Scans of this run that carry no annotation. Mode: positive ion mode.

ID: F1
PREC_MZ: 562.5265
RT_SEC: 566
• 544.512 — 100
• 264.266 — 74
• 559.374 — 52
• 265.269 — 39
• 545.501 — 34
• 262.253 — 28
• 310.305 — 28
• 560.389 — 28
• 282.275 — 24
• 559.478 — 22
• 527.504 — 20
• 526.488 — 18
• 124.082 — 16
• 552.498 — 15

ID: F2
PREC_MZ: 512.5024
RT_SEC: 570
• 512.504 — 100
• 494.492 — 72
• 495.496 — 24
• 256.268 — 22
• 284.296 — 19
• 228.230 — 17
• 238.249 — 13
• 246.244 — 6
• 274.281 — 6
• 109.099 — 6
• 210.219 — 5
• 257.261 — 5
• 510.354 — 5
• 285.294 — 5

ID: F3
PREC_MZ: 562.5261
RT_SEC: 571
• 264.267 — 100
• 544.506 — 65
• 282.282 — 33
• 559.382 — 31
• 283.279 — 28
• 545.504 — 19
• 310.313 — 19
• 560.409 — 18
• 124.084 — 16
• 559.417 — 15
• 227.199 — 14
• 252.272 — 13
• 562.528 — 13
• 525.474 — 12

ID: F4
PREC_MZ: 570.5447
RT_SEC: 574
• 570.549 — 100
• 552.532 — 42
• 284.294 — 29
• 553.536 — 21
• 534.529 — 14
• 266.291 — 12
• 554.548 — 7
• 535.537 — 6
• 551.512 — 5
• 285.299 — 5
• 302.298 — 5
• 567.571 — 4
• 255.289 — 4
• 334.093 — 4

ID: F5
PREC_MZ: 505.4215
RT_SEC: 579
• 505.427 — 100
• 503.284 — 45
• 282.277 — 13
• 222.214 — 9
• 502.424 — 8
• 157.121 — 6
• 254.251 — 6
• 389.020 — 6
• 201.163 — 6
• 248.108 — 6
• 358.810 — 6
• 279.222 — 6
• 299.301 — 5
• 397.112 — 5

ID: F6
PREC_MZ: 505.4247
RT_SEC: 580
• 505.424 — 100
• 503.282 — 47
• 282.274 — 19
• 254.247 — 17
• 253.262 — 11
• 457.282 — 11
• 208.204 — 9
• 83.085 — 8
• 503.446 — 7
• 399.047 — 7
• 309.271 — 7
• 218.804 — 6
• 336.329 — 6
• 308.290 — 5

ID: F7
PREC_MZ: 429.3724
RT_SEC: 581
• 429.373 — 100
• 165.089 — 54
• 205.120 — 9
• 177.090 — 8
• 163.110 — 8
• 166.092 — 7
• 191.105 — 5
• 164.080 — 5
• 149.095 — 3
• 219.137 — 3
• 137.096 — 3
• 175.112 — 2
• 215.141 — 2
• 176.082 — 2

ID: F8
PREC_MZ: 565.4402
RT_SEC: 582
• 565.447 — 100
• 282.283 — 11
• 562.333 — 9
• 310.313 — 7
• 239.198 — 4
• 157.121 — 4
• 546.524 — 4
• 562.487 — 4
• 254.280 — 3
• 563.376 — 3
• 326.265 — 3
• 132.104 — 3
• 123.117 — 3
• 243.209 — 2

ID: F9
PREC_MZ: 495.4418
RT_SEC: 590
• 495.439 — 100
• 183.167 — 11
• 475.401 — 10
• 99.117 — 8
• 155.007 — 7
• 169.084 — 7
• 87.041 — 7
• 349.335 — 7
• 83.086 — 6
• 183.145 — 6
• 492.428 — 6
• 139.146 — 6
• 437.414 — 6
• 492.464 — 6

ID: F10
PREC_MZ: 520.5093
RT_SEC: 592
• 236.235 — 100
• 520.511 — 90
• 264.267 — 60
• 237.238 — 27
• 282.278 — 21
• 254.246 — 19
• 224.237 — 14
• 252.271 — 12
• 502.501 — 8
• 518.352 — 7
• 265.272 — 7
• 99.080 — 6
• 121.097 — 6
• 503.507 — 5

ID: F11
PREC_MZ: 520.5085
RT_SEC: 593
• 236.236 — 100
• 264.268 — 100
• 520.509 — 94
• 502.505 — 29
• 237.239 — 27
• 254.246 — 19
• 282.281 — 19
• 265.269 — 13
• 503.504 — 12
• 95.085 — 11
• 224.236 — 11
• 226.214 — 10
• 252.267 — 9
• 518.340 — 9

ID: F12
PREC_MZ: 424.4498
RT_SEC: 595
• 424.452 — 100
• 275.271 — 8
• 133.088 — 7
• 200.204 — 7
• 219.215 — 7
• 363.171 — 6
• 422.425 — 6
• 152.994 — 6
• 165.160 — 6
• 246.233 — 5
• 81.068 — 5
• 208.120 — 5
• 233.190 — 5
• 385.383 — 5

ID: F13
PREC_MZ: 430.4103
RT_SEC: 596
• 430.406 — 100
• 428.322 — 14
• 135.114 — 11
• 175.143 — 10
• 221.227 — 8
• 385.345 — 6
• 165.090 — 6
• 98.983 — 6
• 111.110 — 6
• 227.190 — 5
• 188.082 — 5
• 137.093 — 5
• 206.096 — 5
• 403.404 — 5

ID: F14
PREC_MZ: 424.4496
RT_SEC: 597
• 424.452 — 100
• 200.196 — 9
• 163.151 — 7
• 311.136 — 5
• 131.080 — 5
• 228.225 — 4
• 256.265 — 4
• 165.087 — 4
• 217.158 — 4
• 422.736 — 4
• 227.103 — 4
• 421.706 — 3
• 159.084 — 3
• 285.220 — 3

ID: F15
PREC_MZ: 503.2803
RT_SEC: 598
• 503.284 — 100
• 457.281 — 24
• 236.232 — 12
• 501.334 — 10
• 501.496 — 10
• 294.260 — 8
• 107.086 — 6
• 120.087 — 6
• 455.421 — 6
• 136.121 — 5
• 289.281 — 5
• 294.225 — 5
• 389.374 — 5
• 458.248 — 5

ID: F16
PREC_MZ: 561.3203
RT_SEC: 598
• 264.266 — 100
• 561.327 — 84
• 559.383 — 47
• 546.520 — 45
• 265.272 — 17
• 515.321 — 15
• 517.331 — 11
• 282.279 — 11
• 262.252 — 11
• 263.260 — 9
• 457.294 — 9
• 172.063 — 8
• 151.111 — 8
• 559.526 — 8

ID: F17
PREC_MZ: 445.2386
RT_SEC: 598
• 445.237 — 100
• 443.331 — 24
• 399.236 — 18
• 400.238 — 8
• 214.130 — 7
• 190.125 — 6
• 442.379 — 5
• 440.282 — 5
• 427.360 — 5
• 283.166 — 5
• 133.099 — 4
• 443.124 — 4
• 429.317 — 4
• 165.093 — 4

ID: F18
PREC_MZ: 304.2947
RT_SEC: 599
• 304.299 — 100
• 80.048 — 9
• 302.307 — 4
• 263.041 — 4
• 229.162 — 3
• 146.976 — 3
• 93.071 — 3
• 284.312 — 3
• 289.080 — 3
• 302.266 — 2
• 119.086 — 2
• 149.133 — 2

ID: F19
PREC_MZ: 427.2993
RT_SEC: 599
• 427.302 — 100
• 424.447 — 39
• 425.458 — 36
• 200.204 — 12
• 215.173 — 10
• 202.096 — 9
• 222.228 — 9
• 163.136 — 8
• 270.241 — 7
• 173.096 — 7
• 205.190 — 7
• 261.252 — 7
• 346.317 — 6
• 165.087 — 6

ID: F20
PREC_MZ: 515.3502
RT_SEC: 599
• 515.350 — 100
• 513.506 — 15
• 469.318 — 14
• 256.259 — 11
• 335.334 — 10
• 284.268 — 9
• 364.171 — 8
• 187.144 — 7
• 474.235 — 7
• 512.213 — 7
• 366.308 — 6
• 445.367 — 6
• 86.095 — 6
• 228.234 — 5

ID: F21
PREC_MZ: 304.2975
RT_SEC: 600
• 304.300 — 100
• 80.047 — 11
• 302.306 — 8
• 81.053 — 3
• 113.060 — 3
• 162.918 — 3
• 177.014 — 3
• 147.119 — 1

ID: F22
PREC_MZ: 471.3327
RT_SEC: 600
• 471.328 — 100
• 468.411 — 15
• 469.318 — 12
• 430.407 — 9
• 288.204 — 7
• 409.171 — 7
• 348.203 — 6
• 468.490 — 6
• 469.449 — 6
• 84.080 — 6
• 468.263 — 6
• 431.390 — 5
• 201.162 — 5
• 242.208 — 5

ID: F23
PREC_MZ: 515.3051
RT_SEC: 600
• 512.506 — 100
• 513.503 — 51
• 469.306 — 38
• 494.537 — 38
• 203.182 — 35
• 227.195 — 30
• 112.069 — 28
• 470.325 — 28
• 395.237 — 27
• 473.270 — 25
• 487.325 — 25
• 246.241 — 23
• 512.443 — 23

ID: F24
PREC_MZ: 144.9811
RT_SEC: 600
• 121.965 — 100
• 144.981 — 16
• 131.957 — 11

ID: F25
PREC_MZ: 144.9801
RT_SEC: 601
• 121.965 — 100
• 144.982 — 41
• 131.961 — 28
• 132.493 — 4

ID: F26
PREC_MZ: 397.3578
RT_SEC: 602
• 397.357 — 100
• 187.122 — 12
• 199.127 — 8
• 174.115 — 8
• 120.077 — 7
• 133.082 — 7
• 201.166 — 7
• 213.143 — 6
• 99.115 — 6
• 151.144 — 6
• 85.100 — 6
• 186.112 — 5
• 161.130 — 5
• 184.077 — 5

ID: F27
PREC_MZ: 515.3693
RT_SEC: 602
• 266.971 — 100
• 513.384 — 100
• 147.078 — 97
• 372.127 — 94
• 512.370 — 88
• 512.509 — 85
• 413.284 — 82
• 513.412 — 82
• 176.963 — 79
• 283.256 — 79
• 467.346 — 74
• 258.145 — 68
• 513.347 — 68
• 133.097 — 65

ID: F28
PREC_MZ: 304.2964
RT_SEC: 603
• 304.301 — 100
• 91.118 — 6
• 80.048 — 4
• 240.267 — 3
• 189.166 — 2
• 302.272 — 2

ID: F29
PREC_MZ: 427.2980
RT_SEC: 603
• 427.304 — 100
• 425.289 — 11
• 163.114 — 8
• 231.192 — 7
• 165.091 — 7
• 123.043 — 6
• 125.131 — 6
• 233.151 — 6
• 425.422 — 6
• 425.451 — 6
• 158.067 — 6
• 421.909 — 6
• 175.114 — 6
• 218.207 — 6

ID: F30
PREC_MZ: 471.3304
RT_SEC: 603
• 471.328 — 100
• 469.339 — 10
• 230.251 — 8
• 123.042 — 8
• 288.314 — 7
• 215.145 — 7
• 468.449 — 7
• 287.101 — 6
• 469.486 — 6
• 188.112 — 6
• 255.235 — 6
• 455.382 — 5
• 456.361 — 5
• 342.225 — 5

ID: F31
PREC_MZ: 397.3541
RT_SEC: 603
• 397.358 — 100
• 187.120 — 20
• 199.125 — 13
• 200.123 — 5
• 101.058 — 5
• 185.106 — 4
• 188.127 — 4
• 313.120 — 3
• 95.076 — 3
• 133.100 — 3
• 213.132 — 3
• 229.160 — 3
• 395.179 — 3
• 186.115 — 3

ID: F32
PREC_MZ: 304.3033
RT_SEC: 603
• 80.046 — 100
• 302.304 — 79
• 285.262 — 34

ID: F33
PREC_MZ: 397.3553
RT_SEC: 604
• 397.359 — 100
• 187.124 — 25
• 186.115 — 10
• 174.117 — 7
• 147.116 — 7
• 175.147 — 7
• 382.335 — 6
• 150.138 — 6
• 173.103 — 6
• 123.976 — 5
• 213.131 — 5
• 125.137 — 4
• 261.255 — 4
• 299.162 — 4

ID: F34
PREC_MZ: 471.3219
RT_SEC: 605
• 468.482 — 100
• 212.233 — 52
• 149.019 — 43
• 184.204 — 37
• 89.060 — 36
• 189.074 — 35
• 157.175 — 31
• 326.290 — 31
• 230.253 — 28
• 397.367 — 28
• 469.471 — 28
• 425.321 — 27
• 469.197 — 27
• 469.378 — 27

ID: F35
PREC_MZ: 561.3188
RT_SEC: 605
• 559.388 — 100
• 561.323 — 73
• 558.442 — 13
• 559.516 — 12
• 282.282 — 9
• 124.087 — 8
• 546.530 — 8
• 516.327 — 8
• 264.258 — 7
• 515.324 — 5
• 247.165 — 5
• 305.176 — 5
• 457.286 — 5
• 559.131 — 5

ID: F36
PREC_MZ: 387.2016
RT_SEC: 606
• 385.253 — 100
• 341.189 — 61
• 371.239 — 34
• 330.345 — 30
• 79.052 — 26
• 81.068 — 22
• 327.190 — 22
• 339.346 — 22
• 385.381 — 17
• 342.195 — 16
• 385.351 — 16
• 163.141 — 13

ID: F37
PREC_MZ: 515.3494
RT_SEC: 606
• 515.357 — 100
• 274.269 — 9
• 437.403 — 6
• 250.243 — 5
• 513.498 — 5
• 512.467 — 5
• 513.387 — 5
• 365.122 — 5
• 213.140 — 4
• 428.334 — 4
• 205.094 — 4
• 222.776 — 4
• 470.313 — 4
• 284.312 — 4

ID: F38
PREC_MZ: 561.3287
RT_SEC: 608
• 561.323 — 100
• 559.381 — 100
• 515.323 — 17
• 124.090 — 12
• 282.284 — 8
• 559.523 — 8
• 517.323 — 7
• 559.178 — 6
• 243.174 — 6
• 559.229 — 6
• 135.114 — 5
• 281.289 — 5
• 492.472 — 5
• 203.083 — 5

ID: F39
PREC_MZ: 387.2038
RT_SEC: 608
• 387.200 — 100
• 385.258 — 21
• 385.294 — 11
• 385.377 — 6
• 371.221 — 4
• 343.189 — 4
• 340.152 — 3
• 205.170 — 3
• 287.257 — 3
• 341.198 — 3

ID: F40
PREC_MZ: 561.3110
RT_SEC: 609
• 559.381 — 100
• 558.451 — 29
• 515.331 — 13
• 559.495 — 10
• 310.321 — 10
• 533.893 — 10
• 207.218 — 10
• 557.881 — 9
• 515.238 — 9
• 372.244 — 7
• 526.437 — 7
• 165.087 — 7
• 205.133 — 7
• 557.533 — 7

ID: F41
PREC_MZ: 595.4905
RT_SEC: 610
• 595.490 — 100
• 593.478 — 12
• 109.099 — 11
• 310.297 — 9
• 180.070 — 9
• 328.341 — 8
• 311.307 — 8
• 575.567 — 7
• 562.467 — 6
• 267.213 — 6
• 476.215 — 6
• 580.076 — 6
• 89.056 — 5
• 249.078 — 5

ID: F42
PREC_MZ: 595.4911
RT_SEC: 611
• 595.492 — 100
• 121.100 — 12
• 310.295 — 10
• 593.348 — 8
• 322.318 — 8
• 156.082 — 7
• 590.651 — 7
• 593.476 — 7
• 593.619 — 7
• 149.129 — 6
• 214.092 — 6
• 583.225 — 6
• 338.342 — 6
• 192.178 — 5

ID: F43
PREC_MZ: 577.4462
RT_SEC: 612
• 577.448 — 100
• 574.517 — 55
• 575.383 — 49
• 575.527 — 23
• 222.219 — 13
• 209.209 — 11
• 574.363 — 10
• 278.289 — 10
• 157.116 — 9
• 223.224 — 9
• 356.304 — 9
• 537.457 — 9
• 279.290 — 9
• 296.298 — 9

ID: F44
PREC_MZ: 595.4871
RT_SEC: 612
• 595.490 — 100
• 264.272 — 16
• 592.557 — 12
• 593.478 — 11
• 593.439 — 9
• 347.156 — 8
• 345.163 — 8
• 254.277 — 7
• 299.057 — 7
• 516.352 — 7
• 579.520 — 7
• 210.217 — 6
• 270.277 — 6
• 473.302 — 6

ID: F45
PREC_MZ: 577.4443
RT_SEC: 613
• 577.445 — 100
• 575.375 — 48
• 574.517 — 30
• 575.505 — 20
• 355.284 — 15
• 575.293 — 13
• 574.477 — 13
• 147.113 — 12
• 575.440 — 12
• 278.282 — 12
• 378.268 — 12
• 227.155 — 11
• 560.537 — 10
• 327.218 — 8

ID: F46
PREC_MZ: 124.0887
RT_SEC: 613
• 124.086 — 100
• 83.057 — 3

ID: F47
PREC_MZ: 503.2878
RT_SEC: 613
• 503.286 — 100
• 501.334 — 12
• 458.282 — 11
• 399.243 — 10
• 138.051 — 6
• 258.041 — 6
• 166.057 — 5
• 235.246 — 5
• 459.278 — 5
• 500.323 — 5
• 129.052 — 5
• 255.244 — 5
• 283.256 — 5
• 341.195 — 5

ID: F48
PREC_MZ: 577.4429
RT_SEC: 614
• 577.446 — 100
• 575.398 — 33
• 574.511 — 27
• 227.196 — 10
• 574.460 — 7
• 574.341 — 7
• 575.526 — 7
• 207.071 — 6
• 574.368 — 6
• 283.261 — 6
• 575.328 — 6
• 169.084 — 6
• 255.208 — 6
• 151.147 — 6

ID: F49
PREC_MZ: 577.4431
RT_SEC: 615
• 577.444 — 100
• 575.393 — 18
• 312.304 — 8
• 575.512 — 7
• 87.054 — 7
• 445.331 — 7
• 420.975 — 6
• 159.113 — 6
• 433.329 — 6
• 378.272 — 6
• 574.361 — 6
• 192.140 — 6
• 355.284 — 5
• 574.504 — 5

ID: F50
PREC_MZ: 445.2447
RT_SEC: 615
• 399.242 — 100
• 443.295 — 96
• 329.017 — 59
• 127.079 — 58
• 443.345 — 49
• 189.089 — 34
• 442.348 — 34
• 443.419 — 34
• 287.265 — 32
• 341.191 — 32
• 89.057 — 31
• 443.177 — 31
• 418.408 — 30
• 162.124 — 27

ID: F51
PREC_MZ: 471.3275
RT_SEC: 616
• 471.327 — 100
• 469.306 — 15
• 145.099 — 10
• 428.274 — 8
• 311.164 — 8
• 468.331 — 8
• 468.360 — 7
• 118.080 — 7
• 307.104 — 7
• 161.096 — 6
• 256.255 — 6
• 429.271 — 6
• 314.259 — 5
• 431.411 — 5

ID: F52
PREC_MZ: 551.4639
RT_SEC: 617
• 551.464 — 100
• 534.523 — 38
• 250.246 — 23
• 236.236 — 19
• 535.533 — 14
• 492.437 — 11
• 81.072 — 11
• 268.266 — 9
• 115.073 — 8
• 186.123 — 7
• 196.129 — 7
• 239.256 — 7
• 534.438 — 7
• 269.261 — 6

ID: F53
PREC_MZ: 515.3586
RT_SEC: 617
• 515.353 — 100
• 469.308 — 9
• 369.226 — 8
• 125.966 — 6
• 513.504 — 6
• 470.328 — 5
• 256.258 — 5
• 429.387 — 5
• 99.078 — 5
• 375.781 — 4
• 512.520 — 4

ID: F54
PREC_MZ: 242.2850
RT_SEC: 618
• 242.285 — 100
• 85.098 — 11
• 83.087 — 4
• 205.226 — 2

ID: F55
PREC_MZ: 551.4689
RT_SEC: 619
• 551.465 — 100
• 534.534 — 22
• 250.249 — 12
• 254.201 — 11
• 298.238 — 10
• 269.959 — 9
• 549.343 — 8
• 251.254 — 7
• 282.919 — 7
• 435.220 — 7
• 453.370 — 7
• 123.038 — 6
• 227.185 — 6
• 547.454 — 6

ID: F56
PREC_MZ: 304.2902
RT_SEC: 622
• 80.048 — 100
• 302.308 — 70
• 266.893 — 46

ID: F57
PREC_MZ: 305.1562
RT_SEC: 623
• 305.155 — 100
• 80.048 — 32
• 303.146 — 13

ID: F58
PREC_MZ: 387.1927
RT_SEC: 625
• 387.197 — 100
• 385.260 — 28
• 341.188 — 14
• 135.078 — 7
• 367.361 — 6
• 110.064 — 5
• 344.333 — 4
• 371.199 — 4
• 385.215 — 4

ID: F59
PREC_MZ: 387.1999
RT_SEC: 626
• 387.195 — 100
• 385.287 — 23
• 385.255 — 16
• 327.265 — 9
• 135.119 — 8
• 90.971 — 7
• 304.309 — 6
• 341.191 — 4

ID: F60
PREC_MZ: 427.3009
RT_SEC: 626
• 427.304 — 100
• 425.351 — 8
• 413.372 — 8
• 165.086 — 7
• 168.109 — 7
• 191.107 — 7
• 319.306 — 7
• 150.097 — 7
• 306.142 — 7
• 381.284 — 5
• 365.319 — 5

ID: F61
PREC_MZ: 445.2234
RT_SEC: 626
• 443.295 — 100
• 399.229 — 98
• 443.337 — 74
• 400.235 — 41
• 442.367 — 37
• 319.391 — 36
• 255.232 — 33
• 442.807 — 33
• 443.233 — 33
• 83.082 — 32
• 399.130 — 32
• 374.996 — 30
• 401.259 — 26
• 401.222 — 23

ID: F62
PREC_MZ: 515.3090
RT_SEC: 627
• 513.439 — 100
• 461.956 — 84
• 230.197 — 81
• 290.280 — 81
• 394.789 — 76
• 513.401 — 73
• 513.514 — 70
• 284.265 — 59
• 256.257 — 57
• 306.979 — 57
• 336.798 — 54
• 397.825 — 54
• 178.088 — 51
• 404.343 — 49

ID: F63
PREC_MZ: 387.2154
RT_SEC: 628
• 385.258 — 100
• 341.196 — 79
• 385.287 — 59
• 342.199 — 21
• 331.191 — 21
• 370.313 — 17
• 385.147 — 17
• 385.439 — 14

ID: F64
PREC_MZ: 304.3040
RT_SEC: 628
• 288.155 — 100
• 302.276 — 78
• 284.291 — 67

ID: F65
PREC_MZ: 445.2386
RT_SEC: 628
• 445.241 — 100
• 443.339 — 27
• 399.246 — 16
• 442.403 — 13
• 443.232 — 10
• 443.282 — 10
• 400.244 — 9
• 81.069 — 8
• 176.068 — 7
• 383.060 — 6
• 442.353 — 5

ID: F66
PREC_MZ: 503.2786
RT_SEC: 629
• 503.286 — 100
• 501.338 — 14
• 311.291 — 9
• 244.200 — 7
• 314.266 — 7
• 457.276 — 6
• 427.361 — 6
• 456.853 — 5
• 373.201 — 5
• 167.075 — 5
• 500.914 — 4
• 443.263 — 4
• 500.464 — 4
• 418.991 — 4

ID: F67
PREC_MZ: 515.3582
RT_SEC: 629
• 515.354 — 100
• 512.427 — 6
• 512.515 — 6
• 445.249 — 5
• 283.263 — 5
• 471.407 — 5
• 512.369 — 5
• 506.079 — 4
• 513.259 — 4
• 369.219 — 4
• 379.130 — 4
• 512.470 — 4
• 308.340 — 3
• 512.260 — 3

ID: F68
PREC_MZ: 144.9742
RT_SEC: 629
• 121.965 — 100
• 131.961 — 60
• 122.966 — 5

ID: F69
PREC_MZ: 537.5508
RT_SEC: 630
• 282.277 — 100
• 281.293 — 24
• 299.303 — 23
• 283.282 — 14
• 268.225 — 5
• 254.248 — 5
• 269.228 — 4
• 284.278 — 4
• 372.105 — 4
• 253.201 — 4
• 300.303 — 4
• 343.237 — 4
• 194.111 — 3
• 83.888 — 3

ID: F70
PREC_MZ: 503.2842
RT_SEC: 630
• 503.281 — 100
• 457.282 — 24
• 341.204 — 10
• 166.059 — 8
• 486.476 — 8
• 135.080 — 8
• 501.345 — 8
• 299.275 — 6
• 457.931 — 6
• 109.067 — 5
• 432.356 — 5
• 501.483 — 5
• 440.057 — 4

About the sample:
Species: Homo sapiens
Instrument: maXis
Study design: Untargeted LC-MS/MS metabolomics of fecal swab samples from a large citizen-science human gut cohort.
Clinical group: unhealthy (not otherwise specified)
Extract: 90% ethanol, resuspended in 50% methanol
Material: feces
Data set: AmericanGut3K dataset
